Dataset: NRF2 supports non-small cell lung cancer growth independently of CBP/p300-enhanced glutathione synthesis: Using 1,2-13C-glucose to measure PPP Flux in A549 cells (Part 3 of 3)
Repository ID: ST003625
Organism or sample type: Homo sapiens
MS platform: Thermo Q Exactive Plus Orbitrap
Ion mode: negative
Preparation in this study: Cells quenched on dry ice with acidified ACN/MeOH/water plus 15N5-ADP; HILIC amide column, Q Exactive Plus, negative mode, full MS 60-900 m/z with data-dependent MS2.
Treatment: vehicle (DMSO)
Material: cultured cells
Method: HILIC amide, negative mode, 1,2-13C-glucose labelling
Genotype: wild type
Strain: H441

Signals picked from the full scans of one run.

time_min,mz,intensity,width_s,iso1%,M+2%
6.14,117.009,4.6e5,3,-,-
6.14,88.039,1.8e6,7,-,-
6.15,78.958,1.2e6,1,-,-
6.16,91.030,1.0e6,1,-,-
6.16,119.034,4.7e5,2,-,-
6.18,61.017,5.1e6,2,-,-
6.18,82.953,2.8e6,2,-,-
6.18,84.950,1.1e6,3,-,-
6.19,78.958,1.3e6,1,-,-
6.19,119.034,4.3e5,3,-,-
6.19,133.062,3.9e5,4,-,-
6.19,132.867,3.2e5,2,-,-
6.20,61.987,4.9e6,4,-,-
6.20,82.953,3.0e6,1,-,-
6.20,133.009,3.9e5,3,-,-
6.21,127.000,2.1e6,2,-,-
6.21,91.030,1.0e6,7,-,-
6.21,130.086,9.6e5,2,-,-
6.21,117.009,4.6e5,5,-,-
6.21,305.023,4.1e5,61,-,-
6.21,84.950,1.1e6,2,-,-
6.22,133.008,4.0e5,10,-,-
6.24,61.017,5.1e6,1,-,-
6.24,88.039,1.6e6,4,-,-
6.24,117.009,3.8e5,3,-,-
6.24,133.008,3.9e5,4,-,-
6.25,89.023,2.4e6,4,-,-
6.25,127.000,2.0e6,5,-,-
6.25,114.055,1.5e6,21,-,-
6.25,84.950,1.2e6,2,-,-
6.25,129.055,3.7e5,148,-,-
6.25,61.987,5.0e6,4,-,-
6.27,115.003,3.7e6,29,-,-
6.27,82.953,3.2e6,3,-,-
6.27,133.063,3.7e5,6,10,-
6.28,84.950,1.2e6,4,-,-
6.29,119.016,8.2e5,3,-,-
6.29,195.905,4.0e5,80,10,-
6.30,127.000,2.0e6,3,-,-
6.30,82.953,3.3e6,1,-,-
6.30,78.958,1.3e6,2,-,-
6.31,78.958,1.2e6,2,-,-
6.32,82.953,3.1e6,1,-,-
6.32,133.008,3.2e5,7,-,-
6.33,88.039,1.7e6,3,-,-
6.33,132.963,3.8e5,5,-,-
6.35,61.987,5.1e6,4,-,-
6.35,88.039,1.8e6,4,-,-
6.35,130.086,1.0e6,10,-,-
6.35,119.034,4.9e5,8,-,-
6.35,133.009,3.0e5,5,-,-
6.36,84.950,1.2e6,3,-,-
6.36,117.009,4.2e5,7,-,-
6.36,133.018,3.7e5,5,-,-
6.36,133.062,3.7e5,2,-,-
6.37,91.030,1.1e6,5,-,-
6.37,133.016,9.9e5,3,-,-
6.37,133.008,3.4e5,5,-,-
6.37,132.964,3.5e5,2,-,-
6.38,84.950,1.2e6,1,-,-
6.41,89.023,2.3e6,3,-,-
6.41,61.987,5.0e6,5,-,-
6.41,82.953,3.3e6,2,-,-
6.41,127.000,2.1e6,5,-,-
6.41,84.950,1.3e6,2,-,-
6.41,88.039,1.6e6,2,-,-
6.44,119.034,4.9e5,7,-,-
6.44,119.016,8.8e5,13,-,-
6.44,117.009,3.2e5,1,-,-
6.45,88.039,1.6e6,1,-,-
6.45,116.971,3.1e5,10,-,-
6.45,82.953,3.4e6,3,-,-
6.45,114.055,1.4e6,3,-,-
6.45,161.045,3.3e5,223,-,-
6.46,61.987,5.0e6,1,-,-
6.46,88.039,1.7e6,3,-,-
6.47,89.023,2.2e6,4,-,-
6.47,127.000,1.9e6,2,-,-
6.49,117.009,3.3e5,3,-,-
6.49,82.953,3.5e6,2,-,-
6.50,134.017,3.3e6,3,-,-
6.50,133.063,3.2e5,8,-,-
6.53,89.023,2.2e6,2,-,-
6.53,127.000,1.9e6,2,-,-
6.54,114.055,1.5e6,5,-,-
6.54,82.953,3.5e6,2,-,-
6.54,84.950,1.3e6,3,-,-
6.55,133.016,6.6e5,1,-,-
6.55,78.958,9.7e5,12,-,-
6.56,154.946,9.7e5,35,-,-
6.56,119.016,8.7e5,2,-,-
6.56,119.034,4.9e5,3,-,-
6.57,82.953,3.2e6,1,-,-
6.57,89.023,2.1e6,2,-,-
6.57,127.000,2.0e6,2,-,-
6.57,114.055,1.5e6,37,-,-
6.58,130.086,1.0e6,6,-,-
6.59,127.000,1.9e6,4,-,-
6.60,82.953,3.5e6,1,-,-
6.61,119.034,4.4e5,3,-,-
6.62,61.987,5.0e6,4,-,-
6.62,82.953,3.4e6,2,-,-
6.64,61.987,5.1e6,1,-,-
6.64,127.000,1.9e6,2,-,-
6.65,84.950,1.3e6,4,-,-
6.66,82.953,3.5e6,2,-,-
6.66,119.034,4.5e5,2,-,-
6.67,89.023,2.1e6,7,-,-
6.67,135.029,8.8e5,18,-,-
6.67,133.018,4.8e5,13,-,-
6.68,134.017,2.4e6,3,-,-
6.68,127.000,2.0e6,3,-,-
6.68,123.901,4.8e5,6,-,-
6.69,82.953,3.6e6,2,-,-
6.69,232.925,5.9e5,56,-,-
6.71,165.019,1.1e6,101,-,-
6.71,119.034,4.7e5,3,-,-
6.72,88.039,1.6e6,6,-,-
6.72,84.950,1.3e6,3,-,-
6.73,82.953,3.7e6,5,-,-
6.73,89.023,2.0e6,1,-,-
6.73,134.017,2.2e6,1,-,-
6.74,91.030,9.7e5,3,-,-
6.75,154.946,1.1e6,31,-,-
6.75,130.086,9.5e5,3,-,-
6.75,78.958,8.5e5,55,-,-
6.76,119.034,4.5e5,2,-,-
6.76,89.023,2.1e6,3,-,-
6.76,115.003,1.8e6,5,-,-
6.76,127.000,1.8e6,3,-,-
6.77,134.017,2.2e6,8,-,-
6.78,119.034,4.3e5,1,-,-
6.78,117.928,3.9e5,12,-,-
6.78,88.039,1.5e6,3,-,-
6.79,84.950,1.3e6,3,-,-
6.79,127.000,1.6e6,2,-,-
6.80,119.016,8.1e5,2,-,-
6.80,136.023,3.8e5,3,-,-
6.81,119.034,4.7e5,10,-,-
6.81,61.987,5.1e6,2,-,-
6.82,133.016,3.5e5,2,-,-
6.85,91.030,9.9e5,6,-,-
6.85,136.023,3.1e5,4,-,-
6.85,115.003,1.4e6,3,-,-
6.85,166.983,5.7e5,59,-,-
6.86,82.953,3.6e6,1,-,-
6.86,127.000,1.8e6,3,-,-
6.86,89.023,2.0e6,7,-,-
6.88,119.016,8.3e5,5,-,-
6.88,286.912,3.5e5,46,-,-
6.89,88.039,1.6e6,5,-,-
6.89,117.928,4.4e5,7,-,-
6.89,127.000,1.7e6,3,-,-
6.89,84.950,1.3e6,4,-,-
6.89,123.901,4.8e5,5,-,-
6.91,82.953,3.9e6,6,-,-
6.91,134.017,1.2e6,4,-,-
6.91,127.000,1.7e6,2,-,-
6.91,84.950,1.3e6,2,-,-
6.91,130.086,9.1e5,2,-,-
6.91,227.005,3.3e5,55,-,-
6.92,88.039,1.5e6,2,-,-
6.94,89.023,1.9e6,3,-,-
6.95,130.086,9.2e5,4,-,-
6.96,84.950,1.4e6,4,-,-
6.96,119.034,4.0e5,4,-,-
6.97,117.928,5.2e5,7,-,-
6.98,89.023,1.9e6,4,-,-
6.98,88.039,1.4e6,1,-,-
6.98,123.901,5.4e5,8,-,-
6.99,116.927,4.6e6,169,-,-
7.01,88.039,1.4e6,2,-,-
7.01,84.950,1.3e6,2,-,-
7.02,61.017,5.0e6,2,-,-
7.02,96.968,2.5e6,218,-,-
7.02,127.000,1.6e6,3,-,-
7.02,88.039,1.5e6,5,-,-
7.04,119.034,3.7e5,2,-,-
7.05,82.953,3.5e6,6,-,-
7.05,130.086,8.6e5,1,-,-
7.06,89.023,1.7e6,2,-,-
7.06,88.039,1.6e6,3,-,-
7.07,84.950,1.1e6,1,-,-
7.07,189.007,4.3e5,28,-,-
7.07,236.992,4.0e5,27,-,-
7.08,127.000,1.4e6,3,-,-
7.08,130.086,9.5e5,2,-,-
7.08,202.026,3.7e6,28,-,-
7.08,91.030,8.9e5,2,-,-
7.08,204.026,3.2e5,27,-,-
7.09,127.000,1.3e6,1,-,-
7.09,84.950,1.2e6,4,-,-
7.09,117.928,5.3e5,11,-,-
7.09,159.014,3.1e5,26,-,-
7.10,203.023,4.6e6,34,-,-
7.10,127.000,1.5e6,1,-,-
7.10,283.029,1.2e6,54,-,-
7.10,343.037,8.0e5,20,34,28
7.10,238.981,3.2e5,28,-,-
7.11,203.029,6.1e5,27,-,-
7.11,88.039,1.5e6,4,-,-
7.12,187.009,3.0e6,34,3,-
7.12,89.023,1.7e6,5,-,-
7.13,184.010,8.0e5,27,-,-
7.14,82.953,3.3e6,1,-,-
7.15,91.030,8.6e5,4,-,-
7.16,82.953,3.4e6,1,-,-
7.16,84.950,1.2e6,3,-,-
7.16,379.004,4.4e5,25,30,-
7.17,88.039,1.6e6,3,-,-
7.17,130.086,9.6e5,3,-,-
7.17,188.009,3.7e5,28,-,-
7.18,82.953,3.5e6,1,-,-
7.18,89.023,1.7e6,1,-,-
7.18,114.055,1.3e6,3,-,-
7.19,91.030,9.1e5,1,-,-
7.20,119.016,7.5e5,6,-,-
7.20,89.023,1.7e6,3,-,-
7.20,84.950,1.2e6,3,-,-
7.21,82.953,3.6e6,2,-,-
7.21,119.034,4.0e5,7,-,-
7.22,117.928,5.1e5,22,-,-
7.24,88.039,1.6e6,5,-,-
7.27,61.987,5.1e6,3,-,-
7.28,82.953,3.6e6,4,-,-
7.28,89.023,1.8e6,4,-,-
7.29,84.950,1.2e6,3,-,-
7.29,127.000,1.5e6,6,-,-
7.30,123.901,5.0e5,19,-,-
7.32,88.039,1.5e6,2,-,-
7.32,130.086,1.0e6,3,-,-
7.32,89.023,1.8e6,4,-,-
7.32,84.950,1.2e6,2,-,-
7.33,91.030,9.3e5,16,-,-
7.33,119.034,4.1e5,1,-,-
7.34,82.953,3.7e6,4,-,-
7.34,88.039,1.6e6,3,-,-
7.34,114.055,1.4e6,8,-,-
7.35,61.987,5.0e6,2,-,-
7.36,119.034,4.4e5,3,-,-
7.37,61.017,5.1e6,1,-,-
7.38,84.950,1.4e6,5,-,-
7.39,89.023,1.8e6,1,-,-
7.39,82.953,3.8e6,4,-,-
7.40,127.000,1.6e6,8,-,-
7.40,123.901,5.2e5,20,-,-
7.40,135.020,3.9e5,7,-,-
7.40,88.039,1.6e6,2,-,-
7.41,89.023,1.7e6,2,-,-
7.42,84.950,1.3e6,2,-,-
7.42,121.028,4.8e5,21,-,-
7.43,88.039,1.4e6,2,-,-
7.44,119.034,3.9e5,2,-,-
7.45,82.953,3.6e6,2,-,-
7.45,127.000,1.4e6,3,-,-
7.45,130.086,1.0e6,2,-,-
7.46,135.020,4.4e5,5,-,-
7.46,115.003,4.1e5,22,-,-
7.47,82.953,3.9e6,2,-,-
7.47,119.034,4.1e5,3,-,-
7.47,91.030,8.8e5,2,-,-
7.48,88.039,1.7e6,6,-,-
7.49,127.000,1.3e6,2,-,-
7.50,84.950,1.3e6,1,-,-
7.51,61.987,5.0e6,2,-,-
7.52,89.023,1.8e6,3,-,-
7.52,84.950,1.4e6,1,-,-
7.52,91.030,9.0e5,3,-,-
7.52,94.979,6.5e5,16,-,-
7.54,61.987,4.8e6,5,-,-
7.54,89.023,1.8e6,2,-,-
7.54,135.020,5.1e5,3,-,-
7.54,119.034,4.1e5,3,-,-
7.56,84.950,1.3e6,2,-,-
7.56,90.046,4.6e5,120,-,-
7.56,88.039,1.7e6,3,-,-
7.56,134.046,2.2e6,244,-,-
7.56,127.000,1.6e6,2,-,-
7.56,130.086,1.2e6,8,-,-
7.56,101.023,5.0e5,50,-,-
7.58,119.016,7.7e5,4,-,-
7.59,84.950,1.4e6,1,-,-
7.59,94.979,5.7e5,58,-,-
7.61,119.034,4.2e5,7,-,-
7.61,130.086,1.2e6,3,-,-
7.62,127.000,1.7e6,4,-,-
7.62,84.950,1.4e6,2,-,-
7.62,117.928,4.2e5,39,-,-
7.62,114.055,1.5e6,145,-,-
7.63,91.030,9.4e5,5,-,-
7.63,82.953,4.0e6,9,-,-
7.64,61.987,4.8e6,2,-,-
7.65,88.039,1.8e6,7,-,-
7.65,61.987,4.6e6,1,-,-
7.65,130.086,1.1e6,3,-,-
7.67,61.987,4.8e6,1,-,-
7.67,91.030,8.9e5,5,-,-
7.67,82.953,3.8e6,4,-,-
7.69,61.987,4.9e6,5,-,-
7.70,88.039,1.6e6,1,-,-
7.70,84.950,1.4e6,8,-,-
7.70,130.086,1.1e6,2,-,-
7.72,115.003,5.1e5,13,-,-
7.72,127.000,1.5e6,8,-,-
7.73,89.023,1.9e6,5,-,-
7.73,91.030,9.8e5,4,-,-
7.74,88.039,1.7e6,3,-,-
7.77,89.023,1.8e6,2,-,-
7.77,88.039,1.6e6,4,-,-
7.77,123.901,5.4e5,8,-,-
7.77,134.017,4.8e5,31,-,-
7.78,82.953,3.9e6,6,-,-
7.78,119.034,4.6e5,3,-,-
7.79,89.023,1.8e6,3,-,-
7.79,84.950,1.4e6,4,-,-
7.82,61.987,4.6e6,4,-,-
7.82,88.039,1.5e6,1,-,-
7.82,119.034,4.2e5,3,-,-
7.83,91.030,8.7e5,4,-,-
7.84,127.000,1.4e6,4,-,-
7.85,89.023,1.8e6,2,-,-
7.87,61.017,5.0e6,1,-,-
7.87,134.017,4.6e5,3,-,-
7.87,88.039,1.5e6,3,-,-
7.88,119.034,5.2e5,5,-,-
7.90,89.023,1.8e6,4,-,-
7.90,130.086,8.9e5,2,-,-
7.90,121.028,5.1e5,47,-,-
7.90,88.039,1.5e6,2,-,-
7.91,82.953,4.0e6,3,-,-
7.91,127.000,1.4e6,4,-,-
7.93,88.039,1.5e6,2,-,-
7.93,84.950,1.4e6,10,-,-
7.93,91.030,9.3e5,5,-,-
7.93,90.046,3.9e5,119,-,-
7.95,91.030,9.0e5,3,-,-
7.96,88.039,1.5e6,2,-,-
7.98,88.039,1.5e6,1,-,-
7.98,130.086,8.9e5,5,-,-
7.99,119.034,4.9e5,4,10,-
7.99,82.953,3.9e6,7,-,-
7.99,115.003,5.5e5,9,-,-
8.00,89.023,1.7e6,2,-,-
8.00,127.000,1.5e6,11,-,-
8.00,84.950,1.4e6,2,-,-
8.00,91.030,8.1e5,2,-,-
8.00,61.017,5.0e6,1,-,-
8.02,88.039,1.5e6,3,-,-
8.02,135.029,3.2e5,117,-,-
8.03,89.023,1.8e6,3,-,-
8.03,91.030,9.3e5,3,-,-
8.04,119.034,4.5e5,2,-,-
8.04,61.987,4.2e6,6,-,-
8.04,82.953,3.8e6,2,-,-
8.07,84.950,1.4e6,1,-,-
8.07,88.039,1.5e6,2,-,-
8.07,119.016,7.7e5,20,-,-
8.08,134.017,4.9e5,40,-,-
8.08,88.039,1.5e6,5,-,-
8.09,84.950,1.3e6,3,-,-
8.09,89.023,1.8e6,3,-,-
8.10,154.946,8.8e5,26,-,-
8.10,119.034,4.7e5,4,-,-
8.13,61.987,4.3e6,2,-,-
8.15,119.034,4.8e5,3,-,-
8.16,82.953,3.9e6,7,-,-
8.16,115.003,5.3e5,13,-,-
8.16,127.000,1.4e6,3,-,-
8.19,61.017,5.1e6,1,-,-
8.19,61.987,4.1e6,2,-,-
8.19,89.023,1.7e6,4,-,-
8.19,84.950,1.3e6,2,-,-
8.19,130.086,7.8e5,3,-,-
8.22,130.086,8.0e5,5,-,-
8.23,119.016,7.2e5,13,-,-
8.23,127.000,1.4e6,5,-,-
8.23,84.950,1.3e6,2,-,-
8.23,91.030,8.8e5,10,-,-
8.24,112.984,4.7e5,171,-,-
8.24,89.023,1.9e6,4,-,-
8.24,88.039,1.5e6,6,-,-
8.24,84.950,1.3e6,1,-,-
8.26,61.987,4.2e6,4,-,-
8.27,127.000,1.5e6,5,-,-
8.27,119.034,5.0e5,3,-,-
8.29,130.086,7.5e5,2,-,-
8.30,119.034,4.8e5,2,-,-
8.31,61.017,5.1e6,2,-,-
8.31,88.039,1.5e6,4,-,-
8.33,82.953,3.7e6,4,-,-
8.33,130.086,7.4e5,3,-,-
8.33,119.016,6.9e5,5,-,-
8.35,61.987,4.2e6,2,-,-
8.36,84.950,1.4e6,3,-,-
8.36,91.030,9.4e5,4,-,-
8.36,119.034,4.4e5,3,-,-
8.36,88.039,1.4e6,3,-,-
8.36,115.003,5.8e5,25,-,-
8.38,89.023,1.8e6,5,-,-
8.38,84.950,1.4e6,1,-,-
